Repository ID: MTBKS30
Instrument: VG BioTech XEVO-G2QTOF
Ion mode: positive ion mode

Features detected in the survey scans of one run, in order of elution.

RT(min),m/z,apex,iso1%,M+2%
10.17,195.992,1.3e2,-,-
10.18,142.992,1.3e2,-,-
10.18,90.508,3.8e2,-,-
10.18,141.980,1.5e2,-,-
10.18,381.083,1.2e2,-,-
10.18,109.523,1.1e2,-,-
10.19,188.953,1.6e2,-,-
10.19,147.932,1.4e2,-,-
10.19,102.128,1.2e2,-,-
10.22,131.532,2.2e2,-,-
10.22,182.959,2.1e2,-,-
10.22,251.140,1.4e2,-,-
10.23,297.246,1.6e2,-,-
10.23,139.991,3.3e2,-,-
10.23,160.984,1.6e2,-,-
10.24,141.982,2.4e2,-,-
10.24,110.019,2.2e2,-,-
10.24,355.098,1.4e2,-,-
10.24,269.248,1.3e2,-,-
10.24,91.506,1.9e2,-,-
10.24,176.092,1.7e2,-,-
10.24,195.995,1.4e2,-,-
10.25,156.989,1.7e2,-,-
10.25,94.045,2.3e2,-,-
10.25,190.959,1.8e2,-,-
10.25,101.070,1.6e2,-,-
10.26,449.105,2.3e2,-,-
10.26,94.043,1.5e2,-,-
10.26,355.111,1.3e2,-,-
10.26,147.932,1.2e2,-,-
10.26,223.990,2.9e2,-,-
10.27,148.063,1.4e2,-,-
10.28,85.077,1.2e2,-,-
10.28,171.143,1.1e2,-,-
10.28,160.096,2.3e2,-,-
10.28,153.128,1.3e2,-,-
10.28,94.045,2.6e2,-,-
10.29,148.060,3.0e2,-,-
10.29,171.153,1.2e2,-,-
10.29,91.501,3.2e2,-,-
10.29,142.123,3.0e2,-,-
10.29,176.094,2.2e2,-,-
10.29,110.019,2.1e2,-,-
10.29,186.985,1.9e2,-,-
10.29,268.085,1.2e2,-,-
10.30,182.961,2.1e2,-,-
10.30,256.912,1.5e2,-,-
10.30,449.105,2.3e2,-,-
10.30,355.105,1.8e2,-,-
10.30,147.932,1.7e2,-,-
10.30,190.959,1.5e2,-,-
10.30,648.213,1.1e2,-,-
10.30,267.271,1.1e2,-,-
10.31,91.504,2.3e2,-,-
10.31,355.099,2.1e2,-,-
10.31,321.217,1.4e2,-,-
10.31,132.529,1.2e2,-,-
10.31,381.078,2.2e2,-,-
10.31,109.521,1.8e2,-,-
10.32,223.989,2.6e2,-,-
10.32,281.249,1.4e2,-,-
10.32,183.171,1.2e2,-,-
10.33,130.050,2.0e2,-,-
10.33,151.035,1.8e2,-,-
10.33,176.091,1.2e2,-,-
10.34,140.996,1.7e2,-,-
10.34,163.048,1.4e2,-,-
10.34,284.267,1.1e2,-,-
10.34,195.991,1.5e2,-,-
10.34,188.963,1.3e2,-,-
10.34,85.076,1.3e2,-,-
10.35,131.535,2.7e2,-,-
10.35,101.070,2.3e2,-,-
10.35,148.063,1.4e2,-,-
10.35,141.985,2.1e2,-,-
10.35,176.089,1.5e2,-,-
10.36,111.523,3.8e2,-,-
10.36,130.046,2.2e2,-,-
10.36,224.171,1.1e2,-,-
10.36,251.139,2.2e2,-,-
10.36,449.112,1.7e2,-,-
10.36,151.032,1.7e2,-,-
10.39,94.047,2.9e2,-,-
10.39,182.966,1.4e2,-,-
10.40,131.532,3.3e2,-,-
10.40,140.999,1.2e2,-,-
10.40,176.095,1.2e2,-,-
10.40,113.016,3.2e2,-,-
10.40,381.085,1.1e2,-,-
10.41,110.020,2.6e2,-,-
10.41,132.530,1.2e2,-,-
10.41,648.204,1.2e2,-,-
10.42,353.088,1.5e2,-,-
10.42,160.095,1.1e2,-,-
10.42,355.108,3.5e2,-,-
10.42,223.988,2.9e2,-,-
10.42,284.909,1.9e2,-,-
10.42,101.068,1.4e2,-,-
10.42,153.127,1.3e2,-,-
10.42,186.987,2.7e2,-,-
10.42,91.007,1.2e2,-,-
10.44,94.044,2.8e2,-,-
10.44,110.018,2.0e2,-,-
10.44,284.917,1.7e2,-,-
10.44,127.039,1.6e2,-,-
10.44,140.996,2.1e2,-,-
10.44,165.982,1.5e2,-,-
10.44,149.024,1.3e2,-,-
10.44,297.238,1.2e2,-,-
10.44,313.273,1.2e2,-,-
10.44,139.990,3.9e2,-,-
10.44,99.513,1.3e2,-,-
10.45,141.984,1.5e2,-,-
10.45,147.931,1.4e2,-,-
10.45,173.133,3.8e2,-,-
10.45,142.990,1.4e2,-,-
10.45,439.193,1.2e2,-,-
10.46,449.111,3.0e2,-,-
10.46,182.958,1.8e2,-,-
10.46,195.129,1.4e2,-,-
10.46,301.216,2.8e2,-,-
10.46,156.992,2.4e2,-,-
10.46,94.047,1.7e2,-,-
10.46,255.210,2.6e2,-,-
10.46,148.060,2.4e2,-,-
10.47,140.994,1.4e2,-,-
10.48,91.499,1.8e2,-,-
10.48,255.201,1.7e2,-,-
10.48,165.986,1.3e2,-,-
10.48,223.985,3.1e2,-,-
10.48,141.979,1.7e2,-,-
10.48,284.908,1.5e2,-,-
10.48,648.205,1.1e2,-,-
10.49,140.998,1.5e2,-,-
10.49,449.111,3.4e2,-,-
10.50,284.267,1.7e2,-,-
10.50,132.529,1.3e2,-,-
10.50,281.250,1.4e2,-,-
10.50,171.151,1.1e2,-,-
10.50,147.928,1.2e2,-,-
10.51,114.016,1.3e2,-,-
10.51,141.984,1.9e2,-,-
10.51,130.053,1.4e2,-,-
10.52,355.099,2.6e2,-,-
10.52,267.274,1.6e2,-,-
10.52,171.143,1.5e2,-,-
10.52,131.537,1.4e2,-,-
10.52,140.990,1.3e2,-,-
10.52,173.131,1.6e2,-,-
10.52,148.059,1.6e2,-,-
10.53,328.317,1.4e2,-,-
10.53,178.994,1.2e2,-,-
10.53,186.978,3.5e2,-,-
10.54,255.203,1.1e2,-,-
10.54,449.102,2.6e2,-,-
10.54,190.956,1.6e2,-,-
10.56,131.532,3.3e2,-,-
10.56,188.957,2.3e2,-,-
10.56,140.997,2.0e2,-,-
10.56,99.511,1.7e2,-,-
10.56,85.077,1.7e2,-,-
10.57,267.268,3.5e2,-,-
10.57,160.980,1.2e2,-,-
10.57,279.232,1.2e2,-,-
10.57,91.504,2.7e2,-,-
10.57,182.963,2.2e2,-,-
10.57,149.930,1.7e2,-,-
10.58,140.994,2.0e2,-,-
10.58,156.990,1.3e2,-,-
10.58,141.982,2.3e2,-,-
10.58,111.115,1.5e2,-,-
10.58,195.993,1.4e2,-,-
10.58,176.091,1.2e2,-,-
10.59,111.117,1.7e2,-,-
10.59,284.264,1.3e2,-,-
10.59,91.005,1.1e2,-,-
10.59,158.962,1.1e2,-,-
10.60,199.169,2.2e2,-,-
10.60,149.023,1.4e2,-,-
10.60,101.070,2.1e2,-,-
10.60,160.099,1.9e2,-,-
10.60,188.962,1.3e2,-,-
10.61,178.990,1.7e2,-,-
10.61,224.987,1.1e2,-,-
10.61,190.955,1.6e2,-,-
10.61,102.125,1.4e2,-,-
10.62,132.531,1.9e2,-,-
10.62,141.985,1.8e2,-,-
10.62,101.073,1.6e2,-,-
10.62,199.167,1.6e2,-,-
10.62,186.986,2.2e2,-,-
10.62,255.233,2.1e2,-,-
10.63,94.046,1.3e2,-,-
10.63,255.212,1.4e2,-,-
10.64,188.956,2.7e2,-,-
10.64,99.511,1.2e2,-,-
10.64,102.129,1.1e2,-,-
10.64,147.930,2.0e2,-,-
10.64,223.997,1.7e2,-,-
10.64,142.123,1.4e2,-,-
10.64,140.996,1.7e2,-,-
10.64,142.992,1.5e2,-,-
10.65,112.519,3.6e2,-,-
10.65,281.254,1.2e2,-,-
10.66,281.246,1.8e2,-,-
10.66,255.231,2.2e2,-,-
10.66,156.991,1.6e2,-,-
10.66,284.267,1.8e2,-,-
10.67,284.910,2.5e2,-,-
10.67,110.021,1.8e2,-,-
10.68,141.982,1.8e2,-,-
10.68,299.261,1.3e2,-,-
10.68,160.983,1.5e2,-,-
10.68,190.960,1.2e2,-,-
10.69,182.958,1.4e2,-,-
10.70,131.535,2.2e2,-,-
10.70,284.919,1.5e2,-,-
10.70,85.077,1.2e2,-,-
10.70,156.987,1.7e2,-,-
10.70,195.993,1.2e2,-,-
10.71,286.907,1.8e2,-,-
10.71,130.049,1.4e2,-,-
10.71,114.017,1.7e2,-,-
10.71,255.237,1.4e2,-,-
10.74,449.109,2.1e2,-,-
10.74,101.069,2.0e2,-,-
10.74,110.019,2.0e2,-,-
10.74,149.933,1.6e2,-,-
10.74,187.987,1.3e2,-,-
10.74,89.506,1.2e2,-,-
10.74,140.992,2.3e2,-,-
10.75,131.535,3.7e2,-,-
10.75,186.983,3.2e2,-,-
10.75,354.411,1.5e2,-,-
10.76,128.106,1.3e2,-,-
10.76,163.038,3.5e2,-,-
10.77,91.508,1.3e2,-,-
10.77,112.517,3.1e2,-,-
10.77,165.984,1.3e2,-,-
10.77,101.071,1.7e2,-,-
10.77,223.983,1.4e2,-,-
10.78,171.149,1.5e2,-,-
10.78,113.018,2.6e2,-,-
10.78,284.911,2.0e2,-,-
10.78,131.532,2.0e2,-,-
10.79,188.954,2.2e2,-,-
10.79,171.152,1.5e2,-,-
10.79,112.521,1.7e2,-,-
10.79,147.932,1.6e2,-,-
10.79,255.230,2.6e2,-,-
10.80,184.989,2.2e2,-,-
10.80,297.244,1.1e2,-,-
10.81,190.955,3.5e2,-,-
10.81,279.238,1.3e2,-,-
10.82,284.906,1.5e2,-,-
10.82,363.310,1.4e2,-,-
10.82,279.094,1.1e2,-,-
10.82,284.262,1.8e2,-,-
10.83,275.257,1.1e2,-,-
10.83,202.183,1.3e2,-,-
10.84,149.020,2.1e2,-,-
10.84,449.096,1.2e2,-,-
10.85,284.271,3.5e2,-,-
10.85,223.991,2.3e2,-,-
10.85,213.220,1.4e2,-,-
10.86,381.080,2.4e2,-,-
10.86,247.240,1.1e2,-,-
10.86,236.143,1.1e2,-,-
10.86,591.386,2.0e2,-,-
10.86,204.136,1.8e2,-,-
10.86,381.088,1.8e2,-,-
10.87,449.106,3.9e2,-,-
10.88,449.112,3.7e2,-,-
10.88,299.262,2.4e2,-,-
10.88,335.204,1.7e2,-,-
10.88,295.233,1.6e2,-,-
10.88,483.411,1.4e2,-,-
10.88,269.279,1.3e2,-,-
10.90,279.232,3.3e2,-,-
10.90,223.987,3.2e2,-,-
10.90,421.342,2.8e2,-,-
10.90,679.452,2.8e2,-,-
10.90,109.102,2.0e2,-,-
10.90,635.408,1.9e2,-,-
10.90,282.248,1.7e2,-,-
10.90,89.505,1.7e2,-,-
10.90,767.490,1.2e2,-,-
10.91,153.127,4.0e2,-,-
10.91,285.272,2.3e2,-,-
10.91,811.520,1.5e2,-,-
10.91,137.130,1.2e2,-,-
10.92,265.254,3.3e2,-,-
10.92,547.367,3.0e2,36,-
10.92,241.219,2.2e2,-,-
10.92,466.409,1.8e2,-,-
10.92,228.196,1.7e2,-,-
10.92,113.017,1.4e2,-,-
10.92,518.359,1.2e2,54,-
10.93,352.316,3.9e2,-,-
10.93,373.258,3.0e2,-,-
10.93,415.279,2.7e2,-,-
10.93,181.119,2.7e2,-,-
10.93,171.138,1.7e2,-,-
10.93,679.442,1.6e2,60,-
10.93,182.984,1.3e2,-,-
10.93,111.117,1.3e2,-,-
10.94,526.431,2.9e2,-,-
10.94,591.396,2.8e2,-,-
10.94,146.976,2.2e2,-,-
10.94,504.343,1.8e2,-,-
10.94,207.157,1.4e2,-,-
10.94,99.080,1.4e2,-,-
10.95,333.301,4.0e2,-,-
10.95,255.236,4.0e2,-,-
10.95,465.381,2.3e2,-,-
10.95,170.093,1.8e2,-,-
10.95,617.417,1.6e2,-,-
10.95,279.160,1.5e2,-,-
10.95,459.290,1.3e2,-,-
10.95,158.963,1.3e2,-,-
10.95,527.426,1.2e2,-,-
10.96,482.400,3.7e2,-,-
10.96,136.021,1.9e2,-,-
10.96,335.193,1.8e2,-,-
10.96,378.345,1.8e2,-,-
10.96,723.472,1.7e2,-,-
10.96,158.155,1.6e2,-,-
10.96,658.502,1.6e2,-,-
10.96,635.431,1.4e2,-,-
10.96,511.265,1.4e2,-,-
10.96,284.910,1.4e2,-,-
10.96,130.160,1.2e2,-,-
10.97,235.183,3.2e2,-,-
10.97,268.081,3.1e2,-,-
10.97,547.359,3.1e2,-,-
10.97,321.222,2.5e2,-,-
10.97,241.217,2.2e2,-,-
10.97,282.253,2.0e2,-,-
10.97,355.071,1.8e2,-,-
10.97,251.182,1.6e2,-,-
10.97,102.073,1.5e2,-,-
10.97,267.230,1.5e2,-,-
10.97,142.095,1.5e2,-,-
10.97,199.167,1.4e2,-,-
10.97,416.288,1.3e2,-,-
10.97,367.195,1.3e2,-,-
10.97,639.167,1.3e2,-,-
10.97,309.205,1.2e2,-,-
10.98,153.132,2.6e2,-,-
10.98,438.389,2.2e2,-,-
10.98,373.249,1.9e2,-,-
10.98,409.180,1.6e2,-,-
10.98,114.093,1.5e2,-,-
10.98,365.167,1.5e2,-,-
10.98,237.223,1.3e2,-,-
10.98,179.105,1.3e2,-,-
10.99,503.343,4.1e2,-,-
10.99,371.253,3.0e2,-,-
10.99,282.279,2.3e2,-,-
10.99,711.379,1.7e2,-,-
10.99,299.255,1.6e2,-,-
10.99,135.118,1.1e2,-,-
11.00,421.359,3.4e2,-,-
11.00,371.263,3.1e2,-,-
11.00,549.175,2.9e2,-,-
11.00,279.227,2.7e2,-,-
11.00,282.257,2.3e2,-,-
11.00,293.217,1.9e2,-,-
11.00,179.069,1.7e2,-,-
11.00,526.436,1.6e2,-,-
11.00,367.187,1.6e2,-,-
11.00,236.150,1.3e2,-,-
11.00,109.098,1.2e2,-,-
11.01,104.109,2.5e2,-,-
11.01,100.075,2.5e2,-,-
11.01,151.097,2.1e2,-,-
11.01,315.193,1.6e2,-,-
11.01,153.123,1.6e2,-,-
11.02,391.277,2.2e2,-,-
11.02,279.092,2.2e2,-,-
11.02,503.324,2.1e2,-,-
11.02,111.520,1.9e2,-,-
11.05,315.254,3.8e2,-,-
11.05,295.225,2.0e2,-,-
11.05,182.986,1.7e2,-,-
11.05,279.100,1.3e2,-,-
11.06,187.126,2.9e2,-,-
11.06,170.098,2.8e2,-,-
11.06,241.180,2.2e2,-,-
11.07,255.234,3.2e2,-,-
11.07,153.139,2.5e2,-,-
11.07,611.327,2.1e2,-,-
11.08,153.129,3.5e2,-,-
11.08,268.084,2.9e2,-,-
11.08,102.091,1.2e2,-,-
11.08,140.105,1.2e2,-,-
11.10,130.158,2.8e2,-,-
11.10,611.302,2.4e2,-,-
11.10,191.966,1.7e2,-,-
11.10,200.162,1.7e2,-,-
